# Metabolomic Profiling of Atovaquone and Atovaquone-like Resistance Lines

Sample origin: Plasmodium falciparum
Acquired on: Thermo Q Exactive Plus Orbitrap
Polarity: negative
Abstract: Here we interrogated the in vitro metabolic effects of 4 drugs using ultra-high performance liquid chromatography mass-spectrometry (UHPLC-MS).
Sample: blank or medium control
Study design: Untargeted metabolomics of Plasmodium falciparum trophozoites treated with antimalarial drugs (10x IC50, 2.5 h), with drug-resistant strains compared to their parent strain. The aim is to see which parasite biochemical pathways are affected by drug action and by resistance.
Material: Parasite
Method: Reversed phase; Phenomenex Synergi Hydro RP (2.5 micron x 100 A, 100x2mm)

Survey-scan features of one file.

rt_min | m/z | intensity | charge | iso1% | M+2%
18.12 | 251.132 | 3.7e5 | - | - | -
18.12 | 489.295 | 3.2e5 | 1 | 27 | -
18.12 | 432.279 | 1.3e5 | 1 | 25 | -
18.12 | 399.287 | 9.9e4 | - | - | -
18.12 | 453.334 | 8.5e4 | - | - | -
18.12 | 400.271 | 8.5e4 | - | - | -
18.12 | 476.263 | 7.2e4 | - | - | -
18.12 | 302.178 | 6.6e4 | - | - | -
18.12 | 336.149 | 6.3e4 | - | - | -
18.12 | 329.209 | 5.5e4 | - | - | -
18.13 | 346.185 | 3.5e5 | 1 | 12 | -
18.13 | 481.329 | 2.4e5 | 1 | 23 | 13
18.13 | 345.189 | 1.6e5 | - | - | -
18.13 | 482.324 | 1.2e5 | 1 | 27 | -
18.13 | 368.317 | 7.9e4 | 1 | 23 | -
18.13 | 503.311 | 7.6e4 | - | - | -
18.13 | 427.318 | 6.3e4 | - | - | -
18.13 | 276.137 | 4.9e4 | - | - | -
18.14 | 322.164 | 3.5e5 | 1 | 17 | -
18.14 | 342.265 | 9.0e4 | - | - | -
18.14 | 277.133 | 6.3e4 | - | - | -
18.15 | 337.286 | 1.4e5 | 1 | 21 | -
18.15 | 550.386 | 1.1e5 | 1 | 29 | -
18.15 | 438.287 | 1.0e5 | - | - | -
18.15 | 386.328 | 9.1e4 | 1 | 23 | -
18.15 | 452.314 | 6.6e4 | - | - | -
18.15 | 352.250 | 5.9e4 | - | - | -
18.15 | 251.176 | 5.1e4 | - | - | -
18.16 | 282.948 | 1.4e5 | - | - | -
18.16 | 314.270 | 5.5e4 | - | - | -
18.17 | 520.376 | 1.0e5 | 1 | 28 | -
18.18 | 292.153 | 2.8e5 | 1 | 14 | -
18.18 | 459.285 | 6.5e4 | - | - | -
18.19 | 345.195 | 9.9e4 | - | - | -
18.19 | 334.173 | 8.8e4 | - | - | -
18.19 | 459.297 | 6.4e4 | - | - | -
18.19 | 390.227 | 5.3e4 | - | - | -
18.20 | 536.371 | 2.3e5 | 1 | 29 | -
18.20 | 335.169 | 1.8e5 | - | - | -
18.20 | 333.219 | 1.5e5 | 1 | 23 | -
18.20 | 478.279 | 1.2e5 | 1 | 24 | -
18.20 | 296.151 | 7.8e4 | - | - | -
18.20 | 266.140 | 5.2e4 | - | - | -
18.20 | 531.305 | 5.0e4 | - | - | -
18.21 | 267.208 | 2.0e5 | 1 | 17 | -
18.21 | 509.323 | 1.8e5 | 1 | 29 | -
18.21 | 421.308 | 1.5e5 | 1 | 26 | -
18.21 | 440.302 | 9.5e4 | 1 | 25 | -
18.21 | 352.177 | 8.5e4 | - | - | -
18.21 | 411.123 | 5.4e4 | - | - | -
18.22 | 456.297 | 1.6e5 | 1 | 25 | -
18.23 | 566.334 | 1.6e5 | 1 | 29 | -
18.23 | 724.414 | 1.1e5 | 1 | 45 | -
18.23 | 339.182 | 7.9e4 | - | - | -
18.23 | 479.349 | 5.4e4 | - | - | -
18.23 | 300.208 | 5.3e4 | - | - | -
18.24 | 399.203 | 2.8e5 | 1 | 22 | -
18.24 | 528.354 | 1.4e5 | 1 | 27 | -
18.24 | 262.122 | 1.4e5 | 1 | 14 | 33
18.24 | 610.408 | 6.5e4 | - | - | -
18.24 | 353.318 | 5.5e4 | - | - | -
18.25 | 547.337 | 8.1e4 | 1 | 29 | -
18.26 | 454.329 | 2.1e5 | 1 | 24 | -
18.26 | 597.413 | 1.9e5 | 1 | 30 | -
18.26 | 334.179 | 1.7e5 | 1 | 18 | 24
18.26 | 473.323 | 1.3e5 | 1 | 28 | -
18.26 | 477.295 | 7.1e4 | - | - | -
18.26 | 345.276 | 6.1e4 | - | - | -
18.26 | 496.376 | 5.9e4 | - | - | -
18.26 | 278.153 | 5.4e4 | - | - | -
18.26 | 361.198 | 5.1e4 | - | - | -
18.26 | 492.306 | 5.0e4 | - | - | -
18.26 | 595.397 | 4.9e4 | - | - | -
18.27 | 359.292 | 3.0e5 | - | - | -
18.27 | 542.381 | 2.4e5 | 1 | 32 | -
18.27 | 330.193 | 1.1e5 | 1 | 21 | -
18.27 | 472.339 | 7.4e4 | - | - | -
18.27 | 594.449 | 7.1e4 | - | - | -
18.27 | 512.371 | 6.4e4 | - | - | -
18.27 | 299.270 | 6.2e4 | - | - | -
18.27 | 269.088 | 5.8e4 | - | - | -
18.27 | 380.206 | 5.6e4 | - | - | -
18.28 | 279.148 | 1.3e5 | - | - | -
18.28 | 404.227 | 1.2e5 | - | - | -
18.28 | 487.350 | 9.9e4 | 1 | 24 | -
18.28 | 495.308 | 9.1e4 | 1 | 33 | -
18.29 | 335.211 | 1.8e5 | 1 | 17 | 27
18.29 | 349.196 | 1.4e5 | - | - | -
18.29 | 307.155 | 1.2e5 | - | - | -
18.29 | 356.281 | 8.9e4 | - | - | -
18.29 | 348.200 | 8.8e4 | - | - | -
18.29 | 325.174 | 6.0e4 | - | - | -
18.29 | 403.282 | 5.7e4 | - | - | -
18.29 | 403.231 | 5.5e4 | - | - | -
18.30 | 428.313 | 1.9e5 | 1 | 28 | 13
18.30 | 360.295 | 6.1e4 | - | - | -
18.31 | 354.193 | 8.6e4 | - | - | -
18.32 | 352.213 | 8.5e4 | - | - | -
18.33 | 298.275 | 3.2e5 | 1 | 21 | -
18.33 | 270.244 | 2.4e5 | - | - | -
